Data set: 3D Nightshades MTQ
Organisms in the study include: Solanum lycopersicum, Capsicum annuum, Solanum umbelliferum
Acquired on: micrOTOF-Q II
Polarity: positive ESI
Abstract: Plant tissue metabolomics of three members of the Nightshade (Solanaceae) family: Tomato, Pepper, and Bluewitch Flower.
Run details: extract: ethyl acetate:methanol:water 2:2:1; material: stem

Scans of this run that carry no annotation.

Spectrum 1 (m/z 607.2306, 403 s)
mz,intensity
459.2156,117
475.2163,240
476.2230,355
477.2285,290
478.2359,90
485.2347,226
486.2141,168
487.2226,114
489.2264,188
499.2096,110
503.2427,448
504.2347,164
513.2211,88
515.2416,355
517.2233,108
521.2434,241
531.2393,675
532.2463,132
535.2352,92
549.2496,319
550.2571,778
551.2646,150
559.2325,813
560.2426,128
563.2646,137
577.2417,214
591.2588,999
592.2612,244

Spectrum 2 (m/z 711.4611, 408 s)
mz,intensity
134.9869,66
161.1290,117
245.2203,100
263.2383,214
306.2801,153
317.1974,89
319.2626,81
337.2733,392
338.2931,55
355.1693,87
453.2378,87
575.4819,72
597.4813,91
599.5046,999
600.5028,670
601.5182,210
602.5422,57
646.3668,87

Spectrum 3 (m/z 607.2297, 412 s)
mz,intensity
449.2377,166
459.2239,157
476.2441,135
477.2220,200
485.2319,176
486.2179,159
487.2047,123
489.2270,212
493.2298,109
502.2219,121
503.2360,150
504.2375,179
505.2482,130
515.2374,321
521.2523,236
531.2374,779
532.2402,140
547.2288,138
548.2429,188
549.2477,348
550.2591,490
551.2582,198
559.2366,823
560.2316,236
577.2427,152
578.2546,140
591.2610,999
592.2629,348

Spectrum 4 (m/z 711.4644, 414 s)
mz,intensity
123.1161,89
137.1324,71
161.1294,79
163.1487,91
169.0294,197
207.1770,59
245.2204,155
263.2361,213
264.2431,68
282.2759,48
306.2766,122
319.2616,104
337.2759,241
338.2672,75
545.2191,48
597.4865,139
599.5012,999
600.5029,606
601.5184,191

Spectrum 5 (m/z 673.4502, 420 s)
mz,intensity
155.0106,50
239.2345,65
245.2282,57
263.2424,175
305.0766,49
313.2687,114
319.2722,54
338.2623,55
411.2115,50
573.5048,79
575.5015,999
576.5093,395
577.5148,254
578.5176,66

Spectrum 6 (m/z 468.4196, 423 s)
mz,intensity
155.0138,66
311.2949,593
312.2974,83
328.3221,164
329.3277,73
368.3476,999
369.3531,215
412.3743,69

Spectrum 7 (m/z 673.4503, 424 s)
mz,intensity
149.1339,131
175.1499,47
239.2331,197
245.2261,63
250.1648,52
265.2488,73
313.1673,49
313.2798,237
314.2839,108
337.2836,44
539.2316,80
573.4806,91
574.4909,45
575.5026,999
576.4999,516
577.5112,396
578.5073,176
671.4743,45

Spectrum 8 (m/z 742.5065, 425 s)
mz,intensity
137.0551,41
184.0806,86
195.0061,53
231.1796,74
249.1790,53
277.1799,194
278.1842,50
306.2803,614
307.2832,160
308.2946,999
309.2972,183
337.2650,125
339.2872,50
351.2128,46
552.5067,42
573.4865,93
593.2725,53
611.4108,44
613.4584,80

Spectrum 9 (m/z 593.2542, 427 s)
mz,intensity
447.4853,90
459.4950,49
460.5024,177
461.5105,194
462.5132,62
492.5453,52
505.5282,189
506.5338,60
533.5743,999
534.5767,310
535.5844,67
564.5734,53
565.6162,41

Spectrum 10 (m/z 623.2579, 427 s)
mz,intensity
456.2652,178
476.5098,429
477.5163,184
478.2780,178
485.5228,274
486.5085,181
503.5469,252
515.5511,262
521.5664,307
531.5601,607
532.5596,240
535.5565,662
536.5591,245
540.3309,431
545.5834,459
546.5791,244
547.5641,380
548.5716,190
549.5789,999
550.5842,481
559.5715,617
560.5731,265
561.5857,181
563.5933,312
565.7028,286
591.6171,737
592.6214,389
621.6368,295

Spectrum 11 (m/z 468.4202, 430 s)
mz,intensity
311.4819,508
312.4937,109
328.5212,134
329.5248,46
359.6513,47
368.5745,999
369.5806,200
412.6322,41

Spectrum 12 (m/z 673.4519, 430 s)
mz,intensity
137.1825,60
265.3080,70
373.3551,95
374.3550,56
395.3588,91
497.4745,56
541.5084,122
542.5084,74
561.5878,145
573.8362,110
575.8455,999
576.8462,459
577.8542,434
583.6131,68
593.6351,62
615.5484,93
621.6381,196
643.6484,66
644.6385,60
670.8889,72
671.3691,103

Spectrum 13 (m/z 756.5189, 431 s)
mz,intensity
125.0742,47
157.0571,49
184.1851,999
185.1868,89
453.5150,55
475.5133,70
476.4973,88
548.7889,46
551.8361,44
573.8252,64

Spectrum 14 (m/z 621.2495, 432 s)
mz,intensity
445.7391,49
446.7480,118
447.7564,143
448.7637,51
459.7693,44
461.7546,45
473.7783,46
474.7799,148
475.7879,203
476.7895,60
487.7971,69
491.8107,45
501.8295,45
519.8373,46
533.8973,439
534.9013,164
535.9061,44
540.6586,49
561.9273,999
562.9294,420
563.9355,75
589.9552,47
593.9917,307
594.9978,133

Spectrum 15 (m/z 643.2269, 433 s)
mz,intensity
420.7409,41
421.7474,50
465.7908,195
466.7949,252
467.7954,42
479.8292,57
480.8264,132
481.8353,92
503.8477,98
504.8567,112
521.8779,84
522.8868,95
538.9013,53
565.9266,500
566.9326,999
567.9327,359
580.9691,73
581.9716,120
608.9922,51
640.0533,67
641.0583,156

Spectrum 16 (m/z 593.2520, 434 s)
mz,intensity
447.7589,49
460.7822,127
461.7905,152
462.7907,47
492.8426,40
505.8367,101
533.8993,999
534.9016,408
535.9071,62
565.9572,41

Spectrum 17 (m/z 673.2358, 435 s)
mz,intensity
337.6854,43
523.8007,102
541.8338,43
555.8619,55
556.8846,41
574.1750,56
575.1827,85
576.2018,999
577.2031,442
578.2103,199
643.0228,91
644.0457,56
671.2675,77

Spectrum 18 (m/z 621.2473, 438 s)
mz,intensity
447.4851,68
474.4925,105
475.5005,144
476.5010,42
533.5765,155
534.5762,65
561.5883,999
562.5916,462
563.5958,92
593.6337,73

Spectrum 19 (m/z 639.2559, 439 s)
mz,intensity
420.4775,68
422.4816,56
465.5111,260
466.5104,82
467.5194,42
477.5131,93
479.5278,53
480.5354,124
481.5472,57
493.5249,110
503.5502,114
504.5473,94
521.5667,152
522.5663,50
535.5565,95
536.5555,93
537.5778,102
563.5752,57
565.5844,999
566.5913,448
567.5841,90
580.6256,120
581.6066,79
595.6521,57
596.6582,49
607.6362,53
622.6435,53
637.6891,76

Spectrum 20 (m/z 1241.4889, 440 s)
mz,intensity
221.2601,69
457.4963,42
487.4768,40
519.7081,53
533.5895,71
534.5828,74
560.7909,71
561.5890,956
562.5836,252
563.5966,80
593.6310,48
621.6451,999
622.6539,361
623.6567,56
623.7839,127
624.7882,51
639.6786,77
643.6455,164
644.6400,108
680.1800,63

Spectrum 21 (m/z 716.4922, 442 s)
mz,intensity
575.8530,999
576.8514,661
577.8526,104
599.8699,129
600.8775,184
601.8908,202
602.8810,140

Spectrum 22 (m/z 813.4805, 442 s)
mz,intensity
184.1862,999
185.1860,69
286.3354,43
315.3859,64
461.4741,52
519.6041,131
575.8406,45
600.9044,69
649.8372,45

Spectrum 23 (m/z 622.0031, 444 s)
mz,intensity
269.9405,102
271.9335,91
274.9351,119
289.9460,198
290.9241,163
291.9375,160
309.9531,93
311.9496,90
331.9573,213
333.9506,129
349.9714,212
351.9667,156
371.9625,111
391.9732,100
393.9678,512
395.9768,95
413.9787,328
415.9783,185
447.2037,93
448.2236,90
455.9854,517
475.9924,352
477.9818,443
540.0061,999
541.0028,213
558.0187,426
561.2504,268
562.2482,264

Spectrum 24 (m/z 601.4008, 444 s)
mz,intensity
123.0838,90
137.1003,124
145.1029,217
151.0728,159
159.1146,174
163.1147,100
165.0927,457
171.1174,125
181.1262,104
196.1205,84
197.1346,126
203.1447,329
209.1388,88
211.1510,160
221.1577,999
286.1949,90
287.1964,164
299.2018,90
300.2051,88
313.2205,105
340.2460,104
352.2339,119
367.2557,97
491.3477,165
512.2413,115
521.3603,99
583.4073,133
599.2500,97

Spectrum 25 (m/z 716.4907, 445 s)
mz,intensity
123.1173,67
151.0739,57
184.0807,100
249.1856,67
263.2404,71
277.1786,77
280.2574,41
282.2809,319
283.2798,56
306.2802,583
307.2834,132
308.2964,40
311.2084,59
313.2790,97
337.2815,82
339.2820,40
575.5067,999
576.5054,358
577.5141,85
589.4399,69
599.4914,77
600.4892,47
601.5045,176

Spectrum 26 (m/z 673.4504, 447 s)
mz,intensity
147.1053,47
239.2440,73
261.2210,50
263.2360,108
313.2776,249
314.2673,106
337.2615,148
573.4728,113
574.4903,87
575.5029,999
576.5077,505
577.5125,285
578.5195,63
670.4539,52
671.4359,52

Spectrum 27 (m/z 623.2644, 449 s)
mz,intensity
459.2207,55
476.2256,45
477.2274,50
485.2343,54
486.2166,53
503.2412,68
535.2684,84
545.2557,999
546.2568,336
547.2595,65
564.2720,60
573.2487,332
574.2503,135
605.2764,489
606.2790,199

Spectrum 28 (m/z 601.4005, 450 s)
mz,intensity
121.1008,140
135.1222,131
145.1007,180
147.0770,232
151.0761,176
157.1012,239
159.1212,228
160.0911,126
165.0905,608
187.1451,128
203.1451,344
209.1435,140
221.1533,999
222.1612,266
247.1657,154
275.1929,154
286.1865,123
287.2007,211
300.2039,162
301.2092,128
325.2202,154
340.2343,240
352.2410,145
367.2628,175
378.2541,147
426.2705,121
440.2943,233
521.3467,175

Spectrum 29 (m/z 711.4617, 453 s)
mz,intensity
135.1144,45
169.0285,83
263.2382,203
264.2448,48
283.2672,64
306.2837,85
313.2642,61
319.2744,50
337.2702,135
338.2787,106
573.4838,146
574.4949,96
575.5103,269
576.5012,122
577.4954,48
597.4890,166
599.5004,999
600.5068,380
601.5102,91
602.5132,50
646.1065,62
649.3937,61
709.4748,51

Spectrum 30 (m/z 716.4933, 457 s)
mz,intensity
133.1011,61
137.0585,74
263.2409,89
277.1768,76
282.2736,108
306.2772,344
307.2797,154
313.2887,63
314.2703,47
337.2772,72
573.4814,86
574.4714,58
575.5022,999
576.5034,399
577.5096,82
589.4462,64
601.5053,65
602.5220,41

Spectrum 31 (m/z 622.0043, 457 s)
mz,intensity
269.9432,155
289.9383,198
291.9422,134
311.9502,98
329.9581,84
331.9524,178
349.9608,155
351.9609,255
352.9585,88
353.9452,87
371.9655,123
373.9605,111
393.9681,532
411.9732,104
413.9790,409
415.9705,239
433.9760,144
455.9887,259
457.9862,110
475.9907,281
477.9912,492
533.2620,98
540.0059,999
541.0060,128
558.0176,425
561.2401,115
562.2493,97
602.0229,94

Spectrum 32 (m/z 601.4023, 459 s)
mz,intensity
160.0864,271
163.1121,208
270.2767,150
473.2403,156
474.2413,323
487.2432,704
503.2340,144
512.5916,219
518.2217,167
545.2473,999
546.2661,352
573.2408,225
599.4274,629

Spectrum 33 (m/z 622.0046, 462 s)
mz,intensity
290.9245,211
329.9584,228
331.9671,355
334.9276,339
371.9736,205
373.9594,355
393.9796,533
395.9579,250
413.9679,327
455.9787,228
475.9922,477
477.9872,538
495.9999,266
539.9979,999
558.0244,377
620.4164,716

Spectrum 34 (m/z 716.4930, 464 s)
mz,intensity
239.2369,102
263.2378,92
277.1912,74
282.2712,80
306.2893,54
307.2759,60
313.2792,135
319.2598,55
337.2743,77
460.2280,53
461.1965,68
573.4865,60
574.4863,61
575.5003,999
576.5072,245
577.5195,108
588.1602,55
589.4476,87
601.5020,51

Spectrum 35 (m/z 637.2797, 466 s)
mz,intensity
459.2187,52
460.2197,52
476.2181,61
485.2335,46
486.2200,57
487.2131,46
503.2396,137
504.2446,53
513.2284,42
535.2687,237
536.2685,97
545.2531,999
546.2556,352
547.2556,71
563.2609,205
564.2650,83
573.2463,418
574.2493,131
575.2542,40
577.2849,45
605.2745,474
606.2755,219
607.2800,42

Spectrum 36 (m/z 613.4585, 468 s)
mz,intensity
149.1319,68
173.1292,56
261.2234,85
335.2582,198
336.2599,62
337.2746,60
434.2267,64
435.2452,67
447.2124,71
449.2238,69
460.2227,62
461.2256,153
462.2307,260
463.2375,197
464.2415,115
494.2567,71
539.4437,56
547.2649,87
548.2726,436
549.2726,781
550.2757,897
551.2793,174
582.3077,60
595.4660,76
608.2931,180
609.2943,636
610.2972,999
611.3030,270

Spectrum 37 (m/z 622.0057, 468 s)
mz,intensity
272.9232,79
288.9325,78
316.9464,84
331.9478,188
333.9534,134
349.9608,87
351.9594,210
352.9420,84
371.9615,129
373.9613,232
391.9823,89
393.9749,367
411.9775,84
413.9723,262
415.9692,348
455.9833,361
456.9855,94
475.9894,393
477.9871,414
478.2354,78
478.9724,148
540.0076,999
540.9952,116
547.2625,127
558.0106,735
559.0056,124
561.2715,97
564.2864,81

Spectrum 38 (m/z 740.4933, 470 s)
mz,intensity
263.2369,148
306.2764,171
337.2729,115
599.5015,999
600.5068,470
601.5090,107

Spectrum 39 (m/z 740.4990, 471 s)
mz,intensity
263.2392,131
306.2823,122
307.2860,41
337.2760,82
599.5048,999
600.5071,369
601.5154,85

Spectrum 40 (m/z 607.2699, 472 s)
mz,intensity
446.2043,45
447.2181,68
448.2288,43
459.2232,62
460.2265,154
461.2328,173
462.2342,66
505.2270,65
519.2546,51
547.2680,999
548.2698,312
549.2745,58

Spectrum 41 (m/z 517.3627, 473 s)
mz,intensity
124.0844,86
125.0769,74
249.0726,70
305.1303,363
361.1934,999
362.1982,306
417.2536,886
418.2544,177
455.3500,62
457.3243,52
473.3183,516
515.3428,64

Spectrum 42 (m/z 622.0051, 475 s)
mz,intensity
267.9390,121
269.9390,122
285.9463,72
287.9483,114
289.9444,85
290.9308,128
291.9402,76
309.9509,156
329.9573,91
331.9570,190
333.9558,73
349.9659,157
351.9685,94
353.9561,78
393.9699,229
395.9600,115
413.9784,299
414.9746,78
415.9659,140
455.9842,389
457.9777,79
475.9918,264
476.9958,86
477.9897,388
540.0087,999
541.0099,137
558.0217,393
561.2820,222

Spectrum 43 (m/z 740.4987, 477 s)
mz,intensity
263.2379,124
306.2801,153
337.2741,111
599.5042,999
600.5063,479
601.5106,83

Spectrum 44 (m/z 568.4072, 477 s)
mz,intensity
119.0880,325
133.0989,474
135.1143,286
143.0851,554
144.0930,331
145.1028,712
157.1028,365
158.1052,324
159.1172,791
171.1161,497
173.1350,640
175.1485,436
183.1178,652
185.1301,333
195.1170,339
197.1348,394
199.1469,300
209.1322,616
211.1481,547
223.1502,324
225.1633,304
265.1960,277
283.2076,312
297.2191,290
310.3113,440
323.2303,278
476.3600,999
477.3631,338

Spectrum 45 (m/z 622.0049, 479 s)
mz,intensity
142.1235,105
146.0810,117
267.9401,98
287.9484,76
309.9509,74
312.3301,128
329.9573,89
331.9552,109
333.9529,73
351.9599,167
353.9562,85
393.9736,314
413.9714,220
415.9699,108
455.9850,256
460.2268,135
461.2317,174
475.9938,367
477.9894,292
505.2166,74
533.2528,237
534.2562,93
540.0043,670
540.9989,86
558.0113,361
561.2830,999
562.2837,657
563.2895,120

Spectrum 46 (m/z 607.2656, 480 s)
mz,intensity
270.2796,999
271.2848,111
460.2266,55
461.2368,80
505.2240,47
547.2698,391
548.2731,129

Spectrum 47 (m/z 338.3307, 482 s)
mz,intensity
114.0924,202
121.1015,396
123.1176,174
125.0996,252
128.1071,290
135.1173,891
137.1316,164
139.1136,333
142.1232,261
149.1331,858
153.1288,238
156.1390,211
163.1500,485
170.1561,217
177.1653,166
181.1616,203
184.1707,190
191.1814,205
198.1877,159
226.2222,173
247.2414,157
268.2659,176
282.2830,176
296.3287,392
303.3047,956
304.3098,278
321.3154,999
322.3202,231

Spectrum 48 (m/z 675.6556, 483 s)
mz,intensity
135.1169,76
142.1228,48
149.1314,69
156.1377,47
163.1507,64
170.1553,40
184.1695,53
212.2016,40
254.2520,48
282.2800,51
303.3042,257
304.3104,58
321.3147,350
322.3188,95
338.3426,999
339.3450,285

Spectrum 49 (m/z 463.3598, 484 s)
mz,intensity
123.1112,80
125.0582,124
127.0739,281
137.0616,74
139.0758,807
151.0784,84
163.0785,84
165.0982,116
175.1528,71
177.0937,184
179.1044,84
277.2187,72
301.2922,168
319.3012,499
320.3013,184
347.3287,568
348.3328,207
373.3116,189
385.3420,133
389.3728,106
399.3637,152
400.3664,70
403.3513,246
417.3701,847
418.3731,284
427.3515,226
445.3669,999
446.3721,348

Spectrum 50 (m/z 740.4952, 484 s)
mz,intensity
135.1173,41
263.2398,176
306.2777,137
307.2808,42
337.2759,106
599.5009,999
600.5056,412
601.5090,106

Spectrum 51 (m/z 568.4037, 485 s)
mz,intensity
119.0865,365
131.0850,296
133.1022,674
143.0826,303
145.1005,999
157.1026,681
159.1164,579
171.1165,744
172.1200,335
173.1320,420
175.1464,541
183.1173,528
185.1325,321
187.1502,277
191.1429,320
197.1322,437
199.1492,277
209.1326,447
211.1509,420
217.1628,282
223.1503,303
263.1770,268
310.3109,509
323.2360,493
338.2585,724
339.2613,292
430.3217,717
476.3629,277
